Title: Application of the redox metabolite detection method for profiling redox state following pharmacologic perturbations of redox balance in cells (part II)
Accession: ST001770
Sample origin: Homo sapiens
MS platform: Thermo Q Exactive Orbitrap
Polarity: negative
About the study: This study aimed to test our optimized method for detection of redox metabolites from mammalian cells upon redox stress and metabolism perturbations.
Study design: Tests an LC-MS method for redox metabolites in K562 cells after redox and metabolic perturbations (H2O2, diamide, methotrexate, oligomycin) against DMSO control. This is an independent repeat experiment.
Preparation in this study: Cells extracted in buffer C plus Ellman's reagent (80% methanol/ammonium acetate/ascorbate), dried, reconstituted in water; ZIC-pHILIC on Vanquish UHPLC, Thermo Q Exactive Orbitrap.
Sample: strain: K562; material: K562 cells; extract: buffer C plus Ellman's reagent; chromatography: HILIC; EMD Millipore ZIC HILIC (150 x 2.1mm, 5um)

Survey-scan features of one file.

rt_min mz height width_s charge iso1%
2.80 148.988 1.7e5 19 - -
2.80 219.969 1.3e5 43 - -
2.80 380.065 1.1e5 10 - -
2.80 95.980 1.1e5 63 - -
2.80 78.011 9.6e4 30 - -
2.80 149.991 8.7e4 45 - -
2.80 98.025 8.4e4 17 - -
2.80 429.023 6.9e4 12 - -
2.80 238.109 6.6e4 22 - -
2.80 348.978 6.6e4 24 2 61
2.80 145.051 6.6e4 41 - -
2.80 444.055 6.3e4 13 - -
2.80 233.103 6.1e4 9 - -
2.80 221.946 5.9e4 10 - -
2.82 220.065 4.4e5 17 - -
2.84 118.005 2.4e5 71 - -
2.84 469.957 2.1e5 37 - -
2.84 72.009 2.1e5 9 - -
2.84 307.960 2.0e5 41 - -
2.84 170.009 1.3e5 13 - -
2.84 84.009 1.1e5 28 - -
2.84 239.060 1.0e5 21 - -
2.84 207.139 8.3e4 32 - -
2.84 228.932 7.7e4 35 - -
2.84 169.124 6.1e4 24 - -
2.88 165.019 3.6e5 108 - -
2.88 122.007 2.4e5 34 - -
2.88 262.975 1.9e5 57 - -
2.88 144.030 1.7e5 17 - -
2.88 407.002 1.6e5 22 1 24
2.88 194.049 1.1e5 11 - -
2.88 113.061 8.1e4 15 - -
2.88 114.056 7.2e4 58 - -
2.88 162.960 6.6e4 17 - -
2.90 324.949 1.0e5 36 - -
2.90 242.013 8.0e4 10 - -
2.91 138.020 9.2e5 41 - -
2.91 468.954 8.8e5 37 - -
2.91 81.046 7.3e5 71 - -
2.91 188.093 5.3e5 17 1 11
2.91 100.986 3.8e5 97 - -
2.91 397.948 3.7e5 14 - -
2.91 209.046 2.3e5 15 - -
2.91 156.067 1.6e5 17 - -
2.91 143.071 1.4e5 67 - -
2.91 310.003 1.2e5 9 - -
2.91 273.092 1.2e5 14 - -
2.91 96.999 1.1e5 48 - -
2.91 135.002 1.0e5 45 - -
2.91 134.895 9.9e4 26 - -
2.91 192.013 8.6e4 17 - -
2.91 159.103 8.4e4 19 - -
2.91 248.973 7.3e4 10 - -
2.91 114.038 6.2e4 24 - -
2.91 874.623 6.0e4 9 - -
2.95 91.022 9.5e5 9 - -
2.95 161.989 8.3e5 75 1 8
2.95 136.994 4.9e5 84 - -
2.95 188.986 4.6e5 11 - -
2.95 134.061 3.8e5 17 - -
2.95 179.989 3.3e5 82 - -
2.95 178.985 3.2e5 24 - -
2.95 150.002 2.3e5 65 - -
2.95 149.994 2.0e5 58 - -
2.95 165.997 1.4e5 69 - -
2.95 149.000 1.4e5 15 - -
2.95 265.148 1.1e5 24 - -
2.95 137.036 9.9e4 30 - -
2.95 157.051 8.7e4 17 - -
2.95 113.024 5.9e4 17 - -
2.95 452.969 5.8e4 5 - -
2.97 465.073 1.1e5 11 - -
2.98 190.055 9.4e5 19 1 9
2.98 101.061 8.0e5 28 - -
2.98 125.036 3.0e5 13 - -
2.98 154.088 1.7e5 37 - -
2.98 200.033 1.5e5 15 - -
2.98 470.948 9.3e4 17 - -
2.98 255.051 8.5e4 11 - -
2.98 123.056 7.6e4 15 - -
2.98 196.025 5.9e4 11 - -
3.00 442.933 1.3e5 15 - -
3.02 116.929 8.0e5 39 - -
3.02 188.036 2.4e5 15 - -
3.02 284.957 2.2e5 45 1 12
3.02 306.965 1.5e5 58 - -
3.02 423.124 1.2e5 19 - -
3.02 133.087 1.2e5 13 - -
3.02 247.119 1.0e5 9 - -
3.02 424.023 1.0e5 13 1 8
3.02 434.071 8.6e4 23 - -
3.02 172.041 8.4e4 15 - -
3.02 125.024 8.0e4 17 - -
3.02 199.134 6.9e4 13 - -
3.02 803.501 6.3e4 11 - -
3.02 127.077 6.2e4 17 - -
3.02 185.118 6.2e4 13 - -
3.06 128.035 5.7e5 28 - -
3.06 80.965 2.9e5 97 - -
3.06 328.152 2.6e5 16 - -
3.06 415.008 1.9e5 23 - -
3.06 111.020 9.5e4 11 - -
3.06 168.050 8.9e4 45 - -
3.06 139.023 8.9e4 24 - -
3.06 144.046 8.5e4 13 - -
3.06 185.082 8.1e4 28 - -
3.06 90.971 7.4e4 22 - -
3.06 94.993 6.2e4 24 - -
3.06 182.010 5.8e4 22 - -
3.09 366.970 6.7e5 12 - -
3.09 275.104 1.1e5 14 - -
3.09 165.078 1.1e5 11 - -
3.09 102.056 9.6e4 39 - -
3.09 151.993 8.9e4 60 - -
3.09 228.205 7.6e4 12 - -
3.09 244.946 5.8e4 14 - -
3.13 130.931 2.5e5 15 - -
3.13 179.000 2.4e5 30 - -
3.13 105.936 2.0e5 22 - -
3.13 85.029 2.0e5 52 - -
3.13 143.916 1.5e5 19 - -
3.13 149.000 1.5e5 17 - -
3.13 275.980 1.0e5 13 - -
3.13 508.893 9.6e4 7 - -
3.13 122.025 8.3e4 32 - -
3.13 482.051 7.7e4 13 - -
3.13 322.879 7.6e4 9 - -
3.13 368.966 7.2e4 9 - -
3.13 315.079 7.0e4 15 - -
3.13 186.114 6.1e4 17 - -
3.13 96.977 5.8e4 13 - -
3.16 189.068 2.2e5 19 - -
3.16 111.009 2.1e5 41 - -
3.16 686.208 2.1e5 33 - -
3.16 123.902 1.4e5 19 - -
3.16 365.082 1.3e5 17 - -
3.16 132.929 1.2e5 22 - -
3.16 320.881 9.0e4 11 - -
3.16 167.005 8.7e4 17 - -
3.16 121.998 8.4e4 9 - -
3.16 521.992 7.8e4 12 - -
3.16 224.986 7.7e4 15 - -
3.16 353.020 7.7e4 11 - -
3.16 207.139 6.6e4 11 - -
3.16 533.992 6.5e4 12 - -
3.16 114.936 6.3e4 13 - -
3.16 154.015 6.1e4 9 - -
3.18 356.048 2.5e5 15 1 17
3.18 353.072 1.8e5 14 - -
3.18 391.005 8.2e4 14 - -
3.20 176.021 1.0e6 15 2 20
3.20 375.032 8.2e5 14 1 23
3.20 117.056 7.4e5 28 1 6
3.20 415.024 2.3e5 14 - -
3.20 95.061 1.1e5 11 - -
3.20 229.995 1.0e5 9 - -
3.20 161.046 9.9e4 22 - -
3.20 379.144 9.8e4 19 - -
3.20 163.062 9.7e4 82 - -
3.20 107.934 9.5e4 22 - -
3.20 105.020 7.2e4 48 - -
3.20 480.996 5.9e4 16 - -
3.20 110.025 5.8e4 39 - -
3.23 127.030 2.9e5 9 - -
3.23 729.091 2.5e5 11 1 47
3.23 599.021 2.4e5 15 1 35
3.23 198.990 1.8e5 15 - -
3.23 153.992 1.6e5 11 - -
3.23 168.082 1.4e5 76 - -
3.23 133.058 1.3e5 24 - -
3.23 199.983 1.2e5 17 - -
3.23 490.882 1.1e5 33 1 24
3.23 458.943 1.1e5 13 - -
3.23 130.087 1.0e5 22 - -
3.23 75.009 9.4e4 50 - -
3.23 177.042 8.1e4 11 - -
3.23 352.041 6.0e4 6 - -
3.23 267.233 6.0e4 17 - -
3.27 322.908 8.4e5 52 1 12
3.27 290.979 3.6e5 14 - -
3.27 178.985 2.7e5 26 - -
3.27 378.989 2.6e5 15 - -
3.27 288.109 2.4e5 13 1 11
3.27 144.067 2.2e5 15 - -
3.27 398.002 1.1e5 25 - -
3.27 87.009 1.1e5 63 - -
3.27 414.920 8.6e4 18 - -
3.27 354.987 7.4e4 9 - -
3.27 292.192 7.3e4 11 - -
3.27 559.837 6.8e4 9 - -
3.27 364.113 6.8e4 11 - -
3.27 564.138 6.6e4 15 1 18
3.27 178.035 5.8e4 11 - -
3.27 227.104 5.8e4 13 - -
3.27 287.998 5.8e4 15 - -
3.31 176.039 1.0e6 17 - -
3.31 110.991 8.7e5 13 - -
3.31 152.971 7.3e5 30 1 7
3.31 480.891 2.8e5 15 1 19
3.31 639.198 1.3e5 15 - -
3.31 458.875 9.5e4 13 - -
3.31 343.096 8.3e4 9 - -
3.33 363.109 2.4e5 17 - -
3.33 383.966 1.5e5 20 - -
3.34 342.097 6.4e5 39 2 43
3.34 396.999 6.2e5 27 - -
3.34 151.964 5.8e5 32 - -
3.34 685.205 4.8e5 39 - -
3.34 392.987 3.9e5 18 1 24
3.34 226.018 2.6e5 26 - -
3.34 167.058 1.1e5 19 - -
3.34 368.975 1.1e5 14 - -
3.34 321.985 9.8e4 20 - -
3.34 117.035 8.0e4 11 - -
3.34 687.205 7.1e4 23 - -
3.34 520.884 6.0e4 9 - -
3.34 236.125 5.8e4 6 - -
3.36 307.961 1.8e5 20 - -
3.36 493.998 1.5e5 10 - -
3.36 575.093 1.4e5 11 - -
3.38 73.029 5.3e5 127 - -
3.38 260.923 5.0e5 6 - -
3.38 204.981 4.6e5 11 - -
3.38 270.008 3.1e5 14 - -
3.38 275.988 2.8e5 15 - -
3.38 168.966 2.6e5 30 - -
3.38 168.013 2.2e5 17 - -
3.38 211.061 2.2e5 11 - -
3.38 178.985 2.2e5 17 - -
3.38 267.124 2.1e5 25 - -
3.38 242.013 1.4e5 9 - -
3.38 121.983 1.4e5 41 - -
3.38 558.836 1.4e5 19 - -
3.38 185.112 1.2e5 80 - -
3.38 319.598 1.2e5 13 - -
3.38 309.958 8.7e4 9 - -
3.38 243.135 6.4e4 9 - -
3.38 257.030 6.1e4 9 - -
3.38 232.119 6.1e4 9 - -
3.41 351.103 8.3e5 30 1 21
3.41 308.116 5.3e5 34 1 13
3.41 115.076 4.6e5 62 - -
3.41 167.989 4.0e5 17 - -
3.41 216.933 3.2e5 32 - -
3.41 179.001 2.7e5 17 - -
3.41 276.980 2.5e5 9 1 13
3.41 200.966 2.3e5 24 - -
3.41 117.019 2.2e5 75 - -
3.41 192.030 1.8e5 11 - -
3.41 279.233 1.6e5 21 - -
3.41 161.009 1.5e5 9 - -
3.41 177.997 1.4e5 15 - -
3.41 101.024 1.1e5 37 - -
3.41 399.956 9.8e4 14 - -
3.41 327.181 7.3e4 6 - -
3.41 227.140 6.5e4 5 - -
3.41 694.894 6.3e4 9 - -
3.41 396.963 6.2e4 9 - -
3.41 460.331 5.9e4 6 - -
3.45 150.986 5.3e5 19 - -
3.45 89.024 3.4e5 91 - -
3.45 462.900 2.8e5 19 1 17
3.45 167.994 1.9e5 9 - -
3.45 488.912 1.3e5 14 - -
3.45 99.009 1.2e5 52 - -
3.45 465.901 1.1e5 10 - -
3.45 230.138 1.1e5 9 - -
3.45 169.124 1.0e5 13 - -
3.45 228.205 8.8e4 13 - -
3.45 524.868 7.4e4 9 - -
3.45 249.150 6.5e4 9 - -
3.49 124.991 1.0e6 11 - -
3.49 143.108 8.6e5 71 - -
3.49 398.952 6.1e5 20 - -
3.49 145.051 4.0e5 11 - -
3.49 92.014 3.5e5 9 - -
3.49 400.949 2.6e5 17 - -
3.49 220.179 2.5e5 97 - -
3.49 135.030 1.9e5 88 - -
3.49 449.922 1.6e5 17 - -
3.49 220.019 1.2e5 6 - -
3.49 321.975 6.9e4 8 - -
3.50 552.936 2.0e5 13 - -
3.50 309.108 1.3e5 17 - -
3.50 672.910 9.7e4 13 - -
3.52 255.089 6.8e5 17 - -
3.52 267.091 3.2e5 21 - -
3.52 169.014 2.9e5 9 - -
3.52 426.994 1.9e5 6 - -
3.52 229.949 1.5e5 11 - -
3.52 464.894 1.2e5 6 - -
3.56 229.135 4.9e5 28 - -
3.56 128.035 4.9e5 36 - -
3.56 898.850 3.2e5 19 - -
3.56 281.089 2.7e5 5 - -
3.56 150.002 1.8e5 15 - -
3.56 450.916 1.7e5 9 - -
3.56 340.963 1.6e5 6 - -
3.56 658.087 1.3e5 4 - -
3.56 375.940 1.2e5 13 - -
3.56 223.029 1.0e5 6 - -
3.59 448.919 1.0e6 23 - -
3.59 184.969 6.7e5 9 - -
3.59 152.982 5.0e5 11 - -
3.59 186.965 4.0e5 11 - -
3.59 118.005 2.0e5 24 - -
3.59 256.092 1.6e5 4 - -
3.59 297.244 1.5e5 6 - -
3.59 638.028 1.0e5 13 - -
3.61 321.965 2.7e5 16 - -
3.63 150.056 7.2e5 13 - -
3.63 153.986 3.9e5 11 - -
3.63 111.986 3.3e5 13 - -
3.63 231.955 2.6e5 6 - -
3.63 81.988 2.3e5 15 - -
3.63 157.962 2.0e5 11 - -
3.63 427.901 1.9e5 6 - -
3.66 127.972 1.0e6 26 - -
3.66 153.989 7.7e5 15 - -
3.66 109.983 7.5e5 21 - -
3.66 109.987 4.4e5 17 - -
3.66 426.890 4.1e5 11 - -
3.66 229.130 2.6e5 11 - -
3.66 82.984 2.4e5 11 - -
3.70 152.994 5.5e5 15 - -
3.70 527.864 5.1e5 6 - -
3.70 200.956 4.6e5 15 - -
3.70 84.975 3.8e5 11 - -
3.70 140.971 3.4e5 17 - -
3.70 426.703 3.0e5 9 3 79
3.70 322.980 2.3e5 11 - -
3.70 427.178 2.3e5 9 - -
3.70 264.160 1.7e5 9 - -
3.72 333.092 7.4e5 16 - -
3.72 335.947 4.6e5 10 - -
3.73 152.996 1.0e6 15 - -
3.73 139.964 9.7e5 21 - -
3.73 92.014 8.4e5 23 - -
3.73 108.995 8.0e5 23 - -
3.73 113.960 7.6e5 21 - -
3.73 106.736 7.4e5 21 - -
3.73 141.955 7.2e5 17 - -
3.73 153.007 6.4e5 21 - -
3.73 404.929 5.2e5 8 - -
3.73 366.971 4.3e5 5 - -
3.73 268.046 4.1e5 9 - -
3.73 83.991 3.2e5 19 - -
3.73 80.980 3.2e5 17 - -
3.73 220.179 3.0e5 6 - -
3.73 233.155 2.0e5 6 - -
3.73 260.002 1.6e5 4 - -
3.77 138.968 9.4e5 30 - -
3.77 155.976 7.4e5 21 - -
3.77 105.022 6.4e5 19 - -
3.77 108.975 5.0e5 17 - -
3.77 166.051 4.6e5 15 - -
3.77 155.988 4.1e5 15 - -
3.77 95.014 4.0e5 23 - -
3.77 293.953 3.0e5 16 - -
3.77 256.236 2.9e5 4 - -
3.77 279.233 2.4e5 6 - -
3.77 230.962 1.9e5 4 - -
3.77 319.598 1.9e5 11 - -
3.79 383.951 4.6e5 13 - -
3.81 152.983 8.6e5 8 - -
3.81 302.967 6.5e5 16 - -
3.81 157.077 4.7e5 9 - -
3.81 92.998 4.5e5 9 - -
3.81 384.943 4.0e5 16 - -
3.81 426.985 3.7e5 17 - -
3.81 308.960 3.2e5 16 - -
3.84 155.963 8.7e5 26 - -
3.84 291.949 4.9e5 14 - -
3.84 495.892 4.5e5 8 - -
3.88 257.871 6.0e5 6 - -
3.88 235.121 3.6e5 6 - -
3.91 813.927 9.2e5 8 - -
3.98 301.012 9.9e5 10 - -
4.02 290.105 8.5e5 10 - -
4.11 395.995 9.0e5 15 - -
4.16 258.548 9.2e5 6 - -
4.53 258.497 5.3e5 13 - -
4.71 258.497 3.9e5 11 - -
4.78 278.983 4.1e5 6 - -
4.79 259.963 9.1e5 7 - -
4.79 258.548 7.3e5 6 - -
4.79 244.008 7.0e5 11 - -
4.87 382.965 1.0e6 7 - -
4.87 255.233 9.7e5 8 - -
4.87 148.994 8.0e5 13 - -
4.87 120.999 5.7e5 13 - -
4.90 157.124 1.1e6 214 - -
4.90 342.097 8.6e5 11 - -
4.90 144.067 6.8e5 8 - -
4.90 395.046 4.5e5 13 - -
4.94 198.002 6.4e5 13 - -
4.94 395.023 5.6e5 9 - -
4.94 80.965 4.8e5 32 - -
4.94 395.055 4.8e5 7 - -
4.94 245.078 3.9e5 6 - -
